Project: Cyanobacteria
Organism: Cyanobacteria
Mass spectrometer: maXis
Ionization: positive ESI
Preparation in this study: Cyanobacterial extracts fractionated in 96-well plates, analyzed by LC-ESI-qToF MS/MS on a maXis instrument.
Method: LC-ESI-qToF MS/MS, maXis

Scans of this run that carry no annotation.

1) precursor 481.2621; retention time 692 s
strong (>30%): 481.2629
medium (5-30%): 479.2509 441.3007
weak (<5%): 479.3301 479.2924 478.7805 478.4931 474.3443 463.2049 442.3006 440.8299 413.2676 411.2390 351.7061 331.1898 330.2885 314.9670 295.7464 289.1840 275.1167 256.9687 256.2609 254.2861 242.2826 232.1356 229.2154 216.0899 178.9925

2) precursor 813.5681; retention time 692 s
strong (>30%): 813.5652 536.2732 535.2689 534.2602
medium (5-30%): 811.8668 811.5608 810.5566 809.5248 749.5226 746.4731 743.9031 743.5612 569.3401 537.2693 522.6208 508.2740 495.5703 494.5695 488.2161 461.0185 335.1497 265.1301 232.9125 226.9495 172.1177 158.9696 129.9874 122.0960

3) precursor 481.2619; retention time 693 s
strong (>30%): 481.2604
medium (5-30%): 479.3671 478.2565 477.0081 476.7516 473.0302 455.9456 444.0814 442.3033 441.2950 439.9847 397.1528 339.1541 289.1898 281.1804 277.7002 272.2578 255.1651 254.2471 246.1095 243.9397 228.2304 224.1087 209.0524 208.1727 207.0915 204.8805 149.0174

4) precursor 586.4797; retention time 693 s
strong (>30%): 586.4802
medium (5-30%): 583.4883 583.3411 583.3036 583.2211 559.8890 558.4489 545.5334 540.5289 524.5136 520.3328 519.3345 501.4479 493.5459 475.3143 469.2544 431.3768 431.1701 399.2062 383.3018 383.0408 371.0948 307.1068 282.3235 232.1227 226.9477 207.0399 175.0805

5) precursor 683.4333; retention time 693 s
strong (>30%): 683.4339
medium (5-30%): 679.4816 678.4462 613.3369 574.5408 566.8903 529.3932 431.2817 430.3192 389.8566 362.9174 357.9095 351.2497 314.1823 252.9666 243.1715 243.1149 241.1761 235.1528 214.1537 210.0406 199.0791 152.0111 115.1090
weak (<5%): 568.4742 496.3178 379.9206 254.2789

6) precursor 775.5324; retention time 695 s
strong (>30%): 775.5266 772.4810
medium (5-30%): 773.5768 773.4882 773.4376 771.4845 681.6827 575.5077 524.4252 500.9070 498.9001 492.5454 471.3807 469.2872 440.5219 430.9131 322.8626 269.1850 257.1019 226.9485 225.1102 204.1540 186.1309 159.9621
weak (<5%): 517.2692 362.9376 350.2420 130.0636

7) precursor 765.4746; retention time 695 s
strong (>30%): 698.4882 697.4810
medium (5-30%): 765.4845 749.4836 721.4547 700.2132 699.4850 698.3816 697.9819 697.0830 631.5522 625.8281 600.5750 566.8736 498.9013 470.2967 469.2716 461.8791 432.7737 431.9170 430.9094 424.1345 401.2913 226.9502 193.1942 181.9914 131.1623 108.0859

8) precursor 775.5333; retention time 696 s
strong (>30%): 775.5303
medium (5-30%): 773.7032 773.5059 772.4919 771.4925 494.5707 226.9478 158.9587
weak (<5%): 773.4415 772.8739 731.3961 698.5038 659.9612 657.4990 646.5772 613.3318 598.9188 543.7627 504.9458 469.9327 430.9050 410.2284 403.2908 367.8232 265.9636 259.0775 165.0928 164.9164

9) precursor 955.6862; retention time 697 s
strong (>30%): 955.6801 495.5679 494.5644
medium (5-30%): 807.1964 801.5853 753.5991 651.8666 643.4520 639.3904 619.4127 535.4222 523.5969 522.5988 498.8945 497.3106 496.5727 494.7839 441.2845 430.9078 421.2422 389.2156 335.2100 226.9466 217.1082 162.1244 158.9670 149.0172 119.0836

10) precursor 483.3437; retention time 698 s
strong (>30%): 481.6713 481.3777 480.6663
medium (5-30%): 441.4011 133.1181
weak (<5%): 480.5007 480.2913 466.5145 447.3676 442.4096 442.2249 413.3277 411.3263 403.3796 385.8670 375.2814 363.4072 355.8161 352.3775 343.7064 311.2828 288.7294 276.7209 270.0201 261.1931 190.0375 127.0691 123.1373

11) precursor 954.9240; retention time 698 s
strong (>30%): 495.6910 494.6834
medium (5-30%): 950.8871 888.5596 819.7619 625.4310 523.7326 522.7224 509.7154 496.6860 494.8529 494.5961 458.9654 431.0198 378.2875 363.0316 349.2872 335.3090 331.8027 294.9558 241.2259 229.0087 227.0044 195.1424 182.1710 159.0038 137.1480 117.9600

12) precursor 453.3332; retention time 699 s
strong (>30%): 187.0808
medium (5-30%): 451.3257 450.8558 413.3655 188.0836 187.1152
weak (<5%): 450.3826 434.7839 432.4130 423.4281 419.3623 389.0836 381.1886 372.3829 369.3354 338.4088 320.9341 320.3828 307.0946 282.2213 265.1032 255.7588 205.0958 193.2034 183.0692 133.1193 130.0187 103.0507

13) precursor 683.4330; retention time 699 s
strong (>30%): 681.6197 681.5118 680.8954 680.8019 680.6617 653.6290 615.5087 614.4911 613.4990 602.4521 567.0287 522.7330 467.9210 399.3394 345.0137 315.2903 307.1574 304.1158 273.2842 264.9088 253.2437 200.1571 193.1231 186.1688 173.1909 172.1174 169.1169 122.1251

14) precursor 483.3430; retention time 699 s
strong (>30%): 481.3781 480.6640
medium (5-30%): 483.3455 481.7490 481.6716 481.5900 481.5175 481.4767 480.7144 480.3737 475.9296 473.8647 451.3336 450.3741 441.3964 411.8387 350.1462 349.0668 347.0725 325.4012 319.1654 311.3686 245.1587 216.0015 209.0948 187.1097 166.1351 130.0187

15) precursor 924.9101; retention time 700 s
strong (>30%): 495.6886 494.6837
medium (5-30%): 496.6902 227.0078
weak (<5%): 923.2348 922.8839 881.6712 862.6599 788.0325 724.6630 723.6769 647.4045 635.0361 626.4514 598.6374 509.6926 509.3972 508.7052 480.3737 365.0366 362.9986 346.2201 322.9568 292.2848 266.0200 216.9739 210.8023 198.0253

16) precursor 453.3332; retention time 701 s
strong (>30%): 453.3340 187.0352
medium (5-30%): 188.0414
weak (<5%): 451.7774 451.2090 433.9561 430.7281 415.2878 413.2624 402.3699 391.9777 389.9745 369.1611 367.4079 342.3836 331.8701 306.2424 287.1255 277.0041 228.0650 216.9268 213.0948 193.1202 181.9464 151.1412 135.9121 114.1343 95.0876

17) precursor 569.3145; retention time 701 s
strong (>30%): 569.3125 226.9480
medium (5-30%): 567.3110 566.6231 566.3159 565.8483 554.4206 523.3746 522.5900 522.5444 479.2756 430.9100 401.2808 375.2820 375.1200 362.9243 284.2995 268.2561 266.9667 263.2516 221.7670 217.1262 160.9686 158.9637 149.1001 136.1129 135.0017 122.1003

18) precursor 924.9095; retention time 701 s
strong (>30%): 495.5699 494.5638
medium (5-30%): 923.0204 922.6558 921.5630 871.5096 819.3502 788.5610 727.4840 723.5082 702.8760 651.4487 551.5001 522.5959 508.5854 505.4136 498.9463 496.5630 382.9551 363.9216 362.9237 321.8810 319.2191 265.9614 226.9498 200.9441 193.1202 121.0992

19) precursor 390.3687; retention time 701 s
strong (>30%): 390.3683
medium (5-30%): 388.4000 371.9273 371.2213 327.1588 283.2701 263.1560 252.8789 224.1683 166.0894 152.2001 150.0445 149.0272 132.0899 117.0681

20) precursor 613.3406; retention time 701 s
strong (>30%): 613.3377
medium (5-30%): 611.6718 611.4213 611.1821 610.8639 610.6542 610.0761 609.7313 594.4179 579.7144 574.8176 522.5844 448.0876 357.0746 355.0651 338.2090 313.2657 282.3330 281.2004 268.0019 256.9519 244.2210 241.0586 221.0769 167.0553 166.9190 158.9623 147.0652

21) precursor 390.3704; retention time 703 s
strong (>30%): 390.3676 387.2003 372.2149 138.1136
medium (5-30%): 388.3867 388.1980 371.2249 257.0953 252.8774 155.0666 113.0417

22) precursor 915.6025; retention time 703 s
strong (>30%): 495.5664 494.5645
medium (5-30%): 915.5896 913.6384 782.3853 756.3506 642.2781 609.2657 578.2798 523.6030 522.5944 521.2590 507.2763 496.5644 480.5571 458.3283 455.3103 452.5113 430.9178 408.4852 394.3848 349.1822 336.9200 328.9430 265.9594 261.1482 241.1172 226.9479

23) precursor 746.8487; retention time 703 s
strong (>30%): 746.8470 709.3719 496.2969 495.2918
medium (5-30%): 744.8250 744.5106 710.3765 683.4480 680.4293 672.9822 548.4921 497.2964 489.3626 472.9066 406.8937 403.3244 389.2710 339.2601 311.2567 285.2397 243.0817 226.9501 203.0590 200.9470 185.0359 158.9652 127.0356 108.0800

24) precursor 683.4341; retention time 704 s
strong (>30%): 681.6890 681.6175 681.5519 680.7649 679.6247 635.7410 620.5539 619.5515 618.5526 618.0582 617.5333 616.6733 616.5375 614.4820 613.5128 605.6552 602.9736 524.5309 494.6785 464.3442 403.3102 383.6752 375.4382 227.0062 214.1589 201.2197 179.1444 159.0083

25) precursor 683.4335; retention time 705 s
strong (>30%): 680.8896 680.6853 679.7889 679.7370 649.7056 642.9092 629.6635 618.5599 614.4854 613.4915 597.4735 556.6528 533.4871 441.3496 407.2863 395.3593 380.3610 363.0158 327.0475 305.3005 250.0039 238.2697 233.1873 223.1213 221.9781 217.1291 176.0040 171.1029

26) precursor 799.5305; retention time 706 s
strong (>30%): 728.6406 543.4214 497.4294 431.0146 285.3107 227.0069
medium (5-30%): 797.7193 795.7316 771.7498 753.6581 727.6264 662.7032 498.4269 497.1662 496.6958 493.3874 374.3558 320.9422 314.3470 288.9725 282.2378 243.2268 243.1337 223.2195 175.1837 159.0011 147.1496 143.0638

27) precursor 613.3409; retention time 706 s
strong (>30%): 611.8247 611.5943 611.5181 610.7918 610.5532 609.8998 227.0137
medium (5-30%): 611.7114 610.2437 592.3852 564.6182 548.6808 547.6442 546.5966 514.5771 482.3430 481.3642 403.0831 395.3909 345.0911 322.3845 315.2547 299.2131 285.1110 266.0145 210.9698 122.1231 87.9813

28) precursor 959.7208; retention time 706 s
strong (>30%): 957.9653 956.9111 955.9078 750.6987 749.6772 703.6663 647.6495 636.0281 629.6150 524.6823 523.7224 522.7119 497.7034 496.6858 495.6891 494.6881 485.5062 484.7023 483.4628 450.4076 425.3798 363.0138 353.3138 335.2921 228.0033 227.0055 217.1614 159.0060

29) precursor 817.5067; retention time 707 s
strong (>30%): 815.7126 750.7003 749.6984
medium (5-30%): 814.7751 813.7589 771.6881 752.7073 751.7066 537.4012 536.3989 535.4019 522.4391 521.4368 470.3907 469.3865
weak (<5%): 772.6652 749.0967 603.6885 568.0574 537.5500 536.4771 447.4153 325.2897 311.2701 275.3380 269.2254 259.1442 177.1653

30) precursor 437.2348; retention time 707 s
strong (>30%): 435.3249 434.3952 434.3231 371.3003 371.2524 367.3333 321.2383 320.9371 285.3094 189.0287 156.1077 122.1231 114.1068

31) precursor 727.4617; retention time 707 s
strong (>30%): 725.7156 725.3434 724.7665 707.3149 707.0026 685.5908 665.6531 663.6139 660.5901 625.5246 548.6323 548.5903 547.6037 522.7054 502.4844 439.4240 437.3609 365.3331 312.2753 286.3392 285.3082 284.3150 252.9332 227.0055 205.9861 202.9235 131.0238 119.1119

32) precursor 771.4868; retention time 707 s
strong (>30%): 769.8783 769.7263 769.6859 769.6318 634.5532 567.0200 499.0246 494.6728 475.4908 363.0133 285.3128 227.0055 178.1496 158.9998
medium (5-30%): 769.5837 767.6301 673.5753 666.9377 631.6132 597.1574 522.7145 441.8768 333.2614 287.2156 279.2594 163.0475 149.1680 116.1057

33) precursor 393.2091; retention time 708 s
strong (>30%): 391.4464 391.3823 391.3497 390.3640 358.4070 295.3034 253.2349 249.2337 227.0598 224.2441 165.0963 159.0378 143.1530 130.0499

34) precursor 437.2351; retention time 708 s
strong (>30%): 435.5053 435.4540 435.3908 434.4608 434.4235 434.2824 406.4046 395.1814 390.0337 375.4020 369.3667 369.2672 363.4144 354.3031 321.0052 301.1376 273.2709 273.2248 266.0851 252.9958 233.1056 187.1465 163.0817 150.0977 135.0162 99.1262

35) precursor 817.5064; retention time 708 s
strong (>30%): 815.9112 813.9600 750.8835 749.8763 535.5253
medium (5-30%): 815.9735 815.0882 814.9656 773.8729 751.8806 684.1694 683.7769 585.7292 537.5412 536.5319 522.8459 522.5608 521.5623 509.4977 506.4734 495.8029 471.1612 469.5011 417.2886 407.2478 397.4218 306.3350 227.0601

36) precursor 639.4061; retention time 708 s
strong (>30%): 637.7208 637.6318 637.0083 636.7419 636.6805 625.7698 575.7694 574.7582 574.1320 570.6027 569.5925 557.4871 541.7912 539.5784 465.7063 454.2508 379.3560 291.3619 271.2900 181.2082 159.0423 139.1394 109.1159
medium (5-30%): 569.1960 441.3681 402.1234 217.1815 130.0431

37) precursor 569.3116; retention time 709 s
strong (>30%): 431.1207 363.0997 295.0782 227.0608 159.0359
medium (5-30%): 567.6184 566.8791 554.8063 553.7003 534.5864 533.1144 506.7692 500.5321 479.7693 463.3206 459.1686 437.3704 399.4751 389.4284 365.1090 363.1442 341.3640 296.0840 266.0914 231.1957 228.0552 175.1047 130.0453

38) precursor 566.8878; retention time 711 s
strong (>30%): 431.1205 363.1001 227.0594 159.0392
medium (5-30%): 564.8911 530.0637 529.5771 526.6636 524.8149 522.8140 520.8364 519.7086 499.1554 497.6046 492.8004 465.2223 412.4361 365.1216 364.0992 360.1779 344.2919 319.2857 292.0326 266.0860 255.2609 240.0737 231.0511 223.2026

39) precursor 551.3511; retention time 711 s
strong (>30%): 549.7129 548.9153 548.6541 535.7857 534.7827 506.7663 495.4956 482.7625 482.4933 481.4936 467.3245 465.4798 447.0297 413.4637 303.2842 283.0899 191.2436 184.1876 173.1586 149.1971 123.1561

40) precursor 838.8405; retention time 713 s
strong (>30%): 227.0611
medium (5-30%): 837.0091 836.8533 835.9608 776.9121 775.9135 773.8488 771.8741 704.2230 703.2126 635.1869 633.8049 601.5656 567.1601 532.1232 514.2101 470.5747 448.1159 433.3338 431.1262 421.2436 393.3244 363.1075 266.0922 225.1996 217.0206 173.1584 159.0447

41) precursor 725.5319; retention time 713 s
strong (>30%): 723.9319 722.8730 721.9321 721.8419 720.0549 687.7828 686.7631 685.7621 546.6410 431.1129 227.0607
medium (5-30%): 723.8548 706.1424 698.2503 684.7178 680.7779 659.7034 472.9010 397.4584 372.3272 286.0619 255.2893 243.8048 227.2207 206.2048 203.2480 173.1715 122.1572

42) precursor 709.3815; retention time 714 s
strong (>30%): 707.7966 707.7448 707.4882 707.1568 706.9675 706.8464 706.7842 706.3004 706.1469 705.7261 665.7656 664.9462 664.7701 663.7759 607.6877 575.8035 574.7861 574.7500 552.6010 551.5915 527.5996 495.5110 470.1411 363.0986 293.2717 280.1461 227.0591 122.1567

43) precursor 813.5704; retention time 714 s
strong (>30%): 811.8601 583.5340 536.5343 535.5323 534.5204 227.0590
medium (5-30%): 811.9484 809.8533 786.9376 749.9495 749.8710 748.9329 747.8834 710.9746 604.2308 585.7292 584.5297 537.5333 535.7476 499.1618 495.8205 458.0482 447.4498 329.2654 273.3107 266.0843 249.1145 122.1578

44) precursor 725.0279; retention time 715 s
strong (>30%): 722.9315 722.8494 722.8126 721.9228 687.7744 686.7750 685.7657 676.8008 620.8599 565.8104 457.0603 447.0456 427.5120 364.6683 364.2465 363.1037 325.3324 321.0153 301.3640 227.0683 159.0370 115.1383

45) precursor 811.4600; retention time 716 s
strong (>30%): 583.3939 555.3618 535.4006
medium (5-30%): 809.6994 809.6317 808.8927 728.7061 728.1782 711.6070 674.0740 607.0507 606.0479 574.6544 538.0438 536.4032 534.4346 534.3947 470.0339 390.4091 364.8058 363.0084 325.1545 301.2828 272.2594 271.0638 266.0252 233.0484 227.0060

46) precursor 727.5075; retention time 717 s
strong (>30%): 727.5081
medium (5-30%): 725.5247
weak (<5%): 725.2515 725.0276 724.5591 724.5054 724.4511 723.4982 708.1230 707.1382 687.4278 686.4362 685.4421 665.4661 664.4554 663.4191 592.8107 574.4938 449.9100 425.2573 320.8635 315.1147 311.2964 300.2191 273.1817 231.1929 226.9487

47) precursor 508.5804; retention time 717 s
strong (>30%): 508.5786
weak (<5%): 506.5643 506.5246 493.4801 469.3239 465.7175 441.2934 439.2489 438.2318 437.2391 337.1707 327.2059 317.1283 284.3273 270.3112 264.2672 256.2988 255.2863 243.1214 241.2722 236.2256 217.0941 211.2078 194.1175 183.1756 159.1256 155.0620 153.0560

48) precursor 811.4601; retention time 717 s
strong (>30%): 811.4617 535.2698
medium (5-30%): 809.4405 766.6117 762.6436 728.5267 727.5014 673.8768 629.3762 585.3066 583.2518 556.2148 555.2252 537.9177 536.2701 534.2584 494.5622 467.5706 362.9258 327.0295 320.8930 273.1777 266.9865 265.9636 257.0415 232.8999 200.9483 171.0693

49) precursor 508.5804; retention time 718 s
strong (>30%): 508.5794
medium (5-30%): 506.5563 264.2656
weak (<5%): 506.6097 505.5342 505.2881 502.8260 493.4721 492.4647 475.3141 467.5011 466.5283 466.4834 441.2930 438.2352 382.1959 318.7861 317.1314 267.2822 265.2676 257.3041 256.2982 243.2204 243.1179 205.1170 196.1970 173.0768 171.0586

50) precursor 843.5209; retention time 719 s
strong (>30%): 776.5349 775.5334
medium (5-30%): 843.5155 840.6832 797.5152 778.5488 777.5458 519.2944 497.3053 462.2417 447.2140
weak (<5%): 841.7717 841.7034 840.7845 839.4883 775.7637 520.2908 498.3104 494.5658 461.2306 375.2124 362.9464 299.0680 257.0954 230.9264 226.9485 187.0831 123.1203

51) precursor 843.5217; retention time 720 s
strong (>30%): 776.5345 775.5314
medium (5-30%): 777.5388 519.2885 497.3072
weak (<5%): 797.5096 778.5452 546.2614 537.2952 498.3041 226.9466
